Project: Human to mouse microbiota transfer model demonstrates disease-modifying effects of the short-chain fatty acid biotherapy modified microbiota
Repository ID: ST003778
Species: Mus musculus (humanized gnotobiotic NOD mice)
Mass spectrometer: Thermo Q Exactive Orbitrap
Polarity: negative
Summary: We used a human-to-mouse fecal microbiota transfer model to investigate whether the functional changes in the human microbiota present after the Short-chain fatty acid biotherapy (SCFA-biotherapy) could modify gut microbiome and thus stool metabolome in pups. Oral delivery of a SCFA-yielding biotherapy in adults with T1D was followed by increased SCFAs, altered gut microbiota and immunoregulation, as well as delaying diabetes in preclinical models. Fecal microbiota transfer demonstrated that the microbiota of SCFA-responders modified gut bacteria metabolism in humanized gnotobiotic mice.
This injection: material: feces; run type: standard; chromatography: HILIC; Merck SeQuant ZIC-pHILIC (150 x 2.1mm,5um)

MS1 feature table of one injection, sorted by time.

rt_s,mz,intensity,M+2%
1692,514.1973,5.1e4,-
1692,378.8853,2.9e4,-
1693,517.3324,1.0e5,-
1693,416.8415,9.1e4,-
1693,451.3937,8.8e4,-
1693,823.4779,7.5e4,-
1693,123.0563,5.2e4,-
1693,140.0715,4.9e4,-
1693,225.1840,4.0e4,-
1693,163.1129,3.9e4,-
1693,143.0824,3.5e4,-
1694,272.9216,9.1e4,-
1694,506.8312,7.3e4,-
1694,846.4580,5.7e4,-
1694,903.6634,5.1e4,-
1694,597.3114,4.3e4,-
1695,185.1545,6.9e4,-
1695,95.9856,4.3e4,-
1696,328.8792,1.3e5,-
1696,440.8598,1.0e5,-
1696,132.8678,8.4e4,-
1696,500.8167,5.1e4,-
1696,121.0406,3.8e4,-
1696,117.0557,3.8e4,-
1697,249.1495,5.0e4,-
1698,127.8972,1.2e5,-
1698,134.8652,8.3e4,-
1698,100.9888,4.3e4,-
1699,123.9886,8.0e4,-
1699,716.4722,7.9e4,-
1699,246.8976,3.6e4,-
1699,102.0559,6.5e4,-
1699,255.2763,5.0e4,-
1699,167.8367,4.4e4,-
1699,226.1810,4.4e4,-
1700,140.9192,9.5e4,-
1700,286.0784,6.3e4,-
1700,274.1811,5.0e4,-
1700,92.0651,3.9e4,-
1700,101.0241,3.4e4,-
1701,164.8997,6.4e4,-
1701,166.9836,5.4e4,-
1701,339.1998,5.2e4,-
1701,166.0087,4.7e4,-
1701,206.1634,4.3e4,-
1701,160.9113,4.3e4,-
1702,214.8327,7.0e4,-
1703,534.2555,1.2e5,-
1703,286.1773,7.2e4,-
1703,146.0246,6.0e4,-
1703,738.5129,5.8e4,-
1703,178.9985,5.7e4,-
1703,182.0094,5.4e4,-
1703,253.1442,4.6e4,-
1703,139.0069,4.2e4,-
1704,309.1221,7.7e4,-
1704,283.2519,6.6e4,-
1704,167.9525,6.2e4,-
1704,119.0500,4.2e4,-
1705,355.1871,4.8e4,-
1705,135.9449,3.9e4,-
1705,391.2965,3.7e4,-
1705,118.0089,3.4e4,-
1706,255.2051,7.4e4,-
1706,283.2474,5.2e4,-
1706,805.4407,2.9e4,-
1707,255.1879,6.0e4,-
1707,287.1617,4.2e4,-
1707,490.8738,3.7e4,-
1708,212.8346,4.9e4,-
1708,249.1496,3.3e4,-
1709,823.4777,3.5e4,-
1710,788.5419,5.4e4,-
1710,91.0399,3.0e4,-
1711,759.4197,5.0e4,-
1711,158.9116,4.3e4,-
1711,116.9284,3.9e4,-
1711,255.2774,3.9e4,-
1711,223.1817,3.8e4,-
1711,163.1127,3.7e4,-
1711,315.0147,3.5e4,-
1711,165.0783,3.1e4,-
1711,163.0623,1.3e5,-
1711,123.0563,1.2e5,-
1711,148.0516,1.1e5,-
1711,92.0253,1.0e5,-
1711,134.0359,1.0e5,-
1711,150.0671,1.0e5,-
1711,159.0670,9.9e4,-
1711,122.0360,9.7e4,-
1711,130.0409,9.4e4,-
1711,120.0566,9.2e4,-
1711,133.0518,9.1e4,-
1711,138.0672,8.6e4,-
1711,131.0359,8.6e4,-
1711,142.9171,8.3e4,-
1711,124.0515,7.5e4,-
1711,95.0249,7.3e4,-
1711,147.0674,7.0e4,-
1711,175.0623,6.7e4,-
1711,121.0518,6.4e4,-
1711,118.0409,6.2e4,-
1711,186.0782,6.1e4,-
1711,107.0249,5.6e4,-
1711,108.0203,5.4e4,-
1711,111.0199,4.9e4,-
1711,177.0781,4.7e4,-
1711,134.0723,4.4e4,-
1711,198.0781,4.3e4,-
1711,125.0355,4.0e4,-
1711,149.0467,4.0e4,-
1711,138.0308,3.0e4,-
1711,119.0350,2.9e4,-
1712,113.0356,4.1e4,-
1713,115.0512,3.6e4,-
1713,100.9889,3.3e4,-
1715,143.0825,3.1e4,-
1716,92.0253,8.2e4,-
1716,110.0358,7.3e4,-
1716,105.0457,4.3e4,-
1718,120.0453,2.9e4,-
1720,228.9111,4.0e4,-
1721,94.9928,7.9e4,-
1721,122.9466,3.1e4,-
1725,169.9286,1.1e5,-
1729,356.9962,4.0e4,-
1729,396.9883,3.5e4,-
1731,132.0566,1.3e5,-
1731,136.0515,1.2e5,-
1731,91.0300,1.2e5,-
1731,92.0253,1.1e5,-
1731,163.0624,1.1e5,-
1731,148.0515,8.6e4,-
1731,110.0358,7.9e4,-
1731,120.0565,7.7e4,-
1731,133.0519,7.7e4,-
1731,97.0406,7.6e4,-
1731,122.0360,7.2e4,-
1731,134.0359,6.9e4,-
1731,121.0519,6.2e4,-
1731,105.0456,6.2e4,-
1731,138.0672,5.6e4,-
1731,186.0782,5.6e4,-
1731,95.0250,5.2e4,-
1731,118.0410,4.4e4,-
1731,107.0249,4.4e4,-
1731,173.0828,4.3e4,-
1731,147.0673,4.0e4,-
1731,149.0467,3.9e4,-
1731,189.0779,3.7e4,-
1731,134.0723,3.2e4,-
1731,116.0253,3.0e4,-
1734,316.0446,3.2e4,-
1735,87.0450,5.1e4,-
1739,251.0315,4.3e4,-
1741,130.0410,9.5e4,-
1742,186.9584,4.4e4,-
1744,148.9701,2.9e4,-
1746,252.9301,6.4e4,-
1747,398.8870,3.1e4,-
1749,358.8941,5.4e4,-
1750,118.0410,1.3e5,-
1750,110.0358,1.2e5,-
1750,124.0515,1.2e5,-
1750,138.0671,1.2e5,-
1750,162.0673,1.2e5,-
1750,97.0406,1.2e5,-
1750,175.0623,1.1e5,-
1750,186.0782,1.1e5,-
1750,107.0249,1.1e5,-
1750,147.0674,1.1e5,-
1750,134.0724,1.1e5,-
1750,95.0249,1.0e5,-
1750,198.0781,8.5e4,-
1750,173.0828,7.8e4,-
1750,189.0780,7.3e4,-
1750,121.0407,7.3e4,-
1750,161.0466,7.0e4,-
1750,144.0566,6.7e4,-
1750,172.0626,6.6e4,-
1750,187.0620,6.5e4,-
1750,184.0625,6.0e4,-
1750,93.0093,5.7e4,-
1750,210.0787,5.5e4,-
1750,185.0824,4.4e4,-
1750,125.0355,4.2e4,-
1750,165.0781,4.0e4,-
1750,173.0460,3.9e4,-
1750,183.0669,3.7e4,-
1751,292.9225,5.5e4,-
1754,357.8993,3.1e4,-
1758,100.9460,3.0e4,-
1761,98.9489,7.3e4,-
1778,120.0566,6.5e4,-
1779,130.0410,3.8e4,-
1783,90.9712,1.1e5,-
1792,121.0519,6.9e4,-
1795,119.9469,3.6e4,-
1799,156.9519,2.9e4,-
1808,132.0566,1.4e5,-
1808,130.0410,8.1e4,-
1808,133.0519,6.8e4,-
1808,148.0516,6.1e4,-
1812,90.9712,1.1e5,-
1823,90.9712,1.0e5,-
1839,92.0253,1.3e5,-
1839,121.0519,1.2e5,-
1839,148.0516,1.1e5,-
1839,120.0567,1.1e5,-
1839,90.9712,1.1e5,-
1839,130.0410,1.0e5,-
1839,122.0360,9.9e4,-
1839,133.0519,9.9e4,-
1839,150.0672,9.3e4,-
1839,110.0359,8.9e4,-
1839,159.0668,8.9e4,-
1839,97.0407,8.5e4,-
1839,138.0672,8.0e4,-
1839,131.0358,7.9e4,-
1839,186.0783,6.9e4,-
1839,147.0674,6.8e4,-
1839,105.0457,6.7e4,-
1839,95.0250,6.7e4,-
1839,175.0623,6.6e4,-
1839,162.0672,6.6e4,-
1839,177.0781,5.8e4,-
1839,118.0410,5.7e4,-
1839,121.0406,5.7e4,-
1839,189.0780,5.4e4,-
1839,134.0723,5.1e4,-
1839,135.0563,3.6e4,-
1839,161.0462,3.0e4,-
1847,145.0517,1.3e5,-
1847,148.0516,1.1e5,-
1847,163.0624,1.1e5,-
1847,124.0515,1.1e5,-
1847,122.0359,1.0e5,-
1847,120.0566,1.0e5,-
1847,150.0671,9.7e4,-
1847,134.0359,9.4e4,-
1847,110.0358,7.6e4,-
1847,175.0623,7.5e4,-
1847,133.0518,7.4e4,-
1847,138.0671,6.0e4,-
1847,147.0674,5.2e4,-
1847,107.0249,5.1e4,-
1847,149.0467,5.0e4,-
1847,189.0777,4.8e4,-
1847,161.0464,4.6e4,-
1847,173.0827,4.3e4,-
1847,125.0355,4.0e4,-
1847,127.0511,2.8e4,-
1848,100.9880,3.4e4,-
1877,133.0518,4.3e4,-
1883,132.0566,1.1e5,-
1891,90.9712,1.4e5,-
1893,87.0450,4.2e4,-
1893,130.0410,3.8e4,-
